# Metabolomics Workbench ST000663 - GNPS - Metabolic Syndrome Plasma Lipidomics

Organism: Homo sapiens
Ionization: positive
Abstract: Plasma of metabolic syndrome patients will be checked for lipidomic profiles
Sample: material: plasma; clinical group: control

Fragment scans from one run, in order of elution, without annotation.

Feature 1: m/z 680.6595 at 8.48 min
[59.0634:20]
[264.2682:4]
[383.3066:2]
[495.2593:10]
[551.3241:12]
[604.5937:4]
[607.3856:14]
[622.6047:2]
[663.4459:50]
[680.6583:100]

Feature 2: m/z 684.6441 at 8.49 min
[88.1124:18]
[177.1006:8]
[207.0359:4]
[280.2583:4]
[281.0528:4]
[282.2698:6]
[300.2923:4]
[341.0170:6]
[355.0736:12]
[359.0151:3]
[429.0785:5]
[429.0916:5]
[630.6227:8]
[648.6201:10]
[666.6297:56]
[666.6616:4]
[684.6387:100]

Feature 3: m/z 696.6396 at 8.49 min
[295.1990:6]
[312.2647:6]
[369.3419:18]
[511.2409:8]
[579.5226:24]
[580.5534:6]
[581.5368:100]
[633.6424:15]
[636.4912:11]
[696.6477:28]

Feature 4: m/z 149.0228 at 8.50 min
[51.0297:1]
[65.0408:19]
[65.0469:6]
[121.0258:23]
[121.0336:10]
[149.0248:100]

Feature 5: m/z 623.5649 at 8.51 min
[264.2666:38]
[265.2702:26]
[282.2764:7]
[587.5837:8]
[604.5969:11]
[605.5987:100]

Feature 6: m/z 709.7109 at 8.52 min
[59.0617:2]
[88.1132:31]
[264.2636:7]
[282.2736:3]
[586.5745:2]
[604.5937:26]
[622.6083:7]
[630.6155:3]
[664.4375:2]
[670.6028:6]
[692.6370:2]
[709.7104:100]

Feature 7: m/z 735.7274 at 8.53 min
[88.1135:33]
[184.0694:2]
[264.2651:7]
[604.6056:2]
[612.5967:2]
[630.6158:23]
[648.6080:2]
[648.6273:9]
[717.5336:3]
[733.3611:2]
[735.7230:100]

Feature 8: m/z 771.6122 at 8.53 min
[123.0898:1]
[165.0900:2]
[184.0732:1]
[184.0796:4]
[574.4593:4]
[577.5256:6]
[711.5364:4]
[771.6060:100]

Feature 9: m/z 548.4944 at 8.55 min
[107.0506:24]
[149.0586:39]
[167.0688:25]
[219.1697:8]
[419.3456:79]
[468.3801:12]
[468.3933:6]
[475.4137:100]
[531.3882:12]
[531.4144:12]
[531.4281:12]
[548.4972:94]

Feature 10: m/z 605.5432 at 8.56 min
[56.0508:1]
[83.0875:1]
[224.2318:4]
[236.2353:14]
[237.2399:12]
[254.2534:4]
[255.2547:1]
[264.2652:12]
[265.2680:8]
[282.2870:5]
[549.2570:4]
[587.5775:7]
[605.5424:100]

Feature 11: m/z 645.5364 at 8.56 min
[609.5673:1]
[645.5350:100]

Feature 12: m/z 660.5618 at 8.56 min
[159.1132:4]
[660.5711:100]

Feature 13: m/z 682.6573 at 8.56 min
[59.0628:11]
[383.3076:14]
[384.3224:10]
[385.3280:4]
[408.3152:9]
[496.2697:6]
[497.2697:16]
[553.3450:9]
[577.4971:13]
[608.3866:7]
[609.3704:11]
[647.5379:16]
[664.5746:17]
[664.6394:18]
[664.6601:7]
[665.4502:64]
[665.5588:14]
[682.6602:100]

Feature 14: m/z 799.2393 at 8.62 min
[59.0632:12]
[149.0229:2]
[167.0318:1]
[184.0717:1]
[261.1473:1]
[279.1592:1]
[337.2698:1]
[391.2827:11]
[462.3630:1]
[657.6088:1]
[799.2409:100]

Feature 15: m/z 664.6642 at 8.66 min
[59.0635:21]
[262.2549:9]
[278.2846:23]
[279.2863:37]
[280.2598:7]
[280.2858:6]
[297.2924:10]
[298.2994:7]
[495.2664:7]
[552.3406:7]
[628.6251:27]
[629.5450:25]
[644.6361:6]
[645.6380:16]
[646.6331:100]
[646.6678:11]
[647.5370:13]
[664.6681:29]

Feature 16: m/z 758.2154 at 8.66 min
[73.0485:1]
[184.0741:1]
[207.0327:2]
[221.0848:5]
[225.0397:1]
[266.9953:2]
[281.0502:16]
[295.0995:1]
[299.0597:4]
[326.9715:1]
[341.0158:9]
[355.0660:6]
[359.0224:3]
[415.0327:6]
[429.0861:11]
[474.9919:1]
[503.1015:15]
[758.2142:100]

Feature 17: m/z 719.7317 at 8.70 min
[88.1135:62]
[422.3295:16]
[575.4328:13]
[575.4565:13]
[589.4555:100]
[604.5364:20]
[614.6047:13]
[632.6371:20]
[633.6171:7]
[659.6051:31]
[701.6620:14]
[702.4940:46]

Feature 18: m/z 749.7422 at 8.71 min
[88.1123:54]
[102.1261:22]
[184.0713:23]
[278.2954:6]
[341.0959:7]
[342.0910:10]
[369.3444:25]
[370.3557:25]
[371.3610:7]
[432.3452:12]
[433.3038:23]
[451.3221:12]
[632.6288:14]
[644.6204:5]
[650.6364:29]
[662.6449:10]
[732.5889:56]
[749.7462:100]

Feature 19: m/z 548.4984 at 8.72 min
[107.0506:11]
[107.0558:5]
[149.0608:67]
[167.0696:23]
[263.1263:7]
[419.3470:71]
[419.3800:9]
[451.3535:29]
[468.3830:15]
[475.4179:51]
[489.2365:15]
[531.3998:47]
[531.4629:5]
[548.4926:100]

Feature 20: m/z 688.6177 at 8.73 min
[150.0217:2]
[325.3057:3]
[670.6204:3]
[671.3917:3]
[671.5892:5]
[688.6129:100]

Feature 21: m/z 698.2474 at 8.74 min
[59.0636:6]
[95.0889:3]
[97.1165:2]
[149.0518:4]
[207.0298:2]
[221.0852:27]
[225.0388:3]
[281.0530:11]
[295.0991:22]
[295.1203:14]
[311.2469:2]
[355.0706:8]
[369.1192:24]
[369.3508:37]
[579.5135:8]
[698.2484:100]

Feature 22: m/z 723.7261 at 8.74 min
[88.1135:37]
[264.2667:4]
[369.3484:4]
[370.3522:4]
[600.6050:2]
[618.6131:21]
[636.6219:9]
[706.4995:3]
[723.7247:100]

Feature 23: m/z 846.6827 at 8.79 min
[184.0743:20]
[661.5932:7]
[661.6118:4]
[703.5701:2]
[758.5754:2]
[759.5446:10]
[759.5784:5]
[786.5654:1]
[788.5992:3]
[829.6484:8]
[844.0317:2]
[846.6819:100]

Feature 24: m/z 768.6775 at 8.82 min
[88.1135:12]
[89.1163:2]
[119.0264:1]
[184.0723:6]
[341.3014:2]
[467.3441:1]
[467.3672:9]
[467.3950:1]
[495.3963:14]
[527.3992:2]
[579.5291:12]
[627.5231:4]
[627.5397:2]
[664.1421:1]
[708.5528:4]
[709.4816:2]
[733.6069:1]
[768.6697:100]

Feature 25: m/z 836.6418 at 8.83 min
[165.0912:8]
[184.0704:8]
[269.2322:1]
[361.2699:14]
[429.3700:9]
[476.3844:13]
[629.5803:2]
[651.5338:2]
[695.6158:2]
[695.6335:3]
[715.4449:1]
[716.4665:9]
[777.5635:1]
[777.5920:3]
[777.6259:3]
[793.6002:3]
[801.6794:1]
[836.6351:100]

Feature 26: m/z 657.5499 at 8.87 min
[59.0634:5]
[215.1689:20]
[281.0124:28]
[309.0464:37]
[310.0459:10]
[341.2960:12]
[383.3101:86]
[383.3420:26]
[384.3181:100]
[439.3697:40]
[440.3724:28]
[551.4951:23]
[552.5097:55]
[580.5280:56]
[580.5419:40]
[592.3646:65]

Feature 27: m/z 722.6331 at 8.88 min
[369.3489:11]
[579.3499:10]
[607.5590:5]
[635.5290:22]
[705.4901:100]
[722.6348:27]

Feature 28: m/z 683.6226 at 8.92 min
[59.0639:63]
[383.3087:36]
[384.3105:32]
[385.3432:17]
[386.3642:19]
[409.3308:46]
[410.3291:85]
[411.3523:10]
[550.4898:29]
[577.4773:18]
[578.5190:100]
[620.6338:11]
[623.2536:9]
[638.6180:14]
[647.6445:14]
[648.5817:9]
[665.6622:61]
[672.6224:56]

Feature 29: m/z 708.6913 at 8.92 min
[59.0635:14]
[264.2663:2]
[409.3224:1]
[411.3439:4]
[435.3395:4]
[437.3611:1]
[463.3711:1]
[465.3839:1]
[491.4095:1]
[521.4489:1]
[547.4706:1]
[575.5009:5]
[632.6178:2]
[632.6392:2]
[650.6359:1]
[708.6897:100]

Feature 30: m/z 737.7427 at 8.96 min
[88.1138:35]
[264.2658:6]
[614.6138:2]
[632.6274:25]
[650.6367:9]
[737.7418:100]
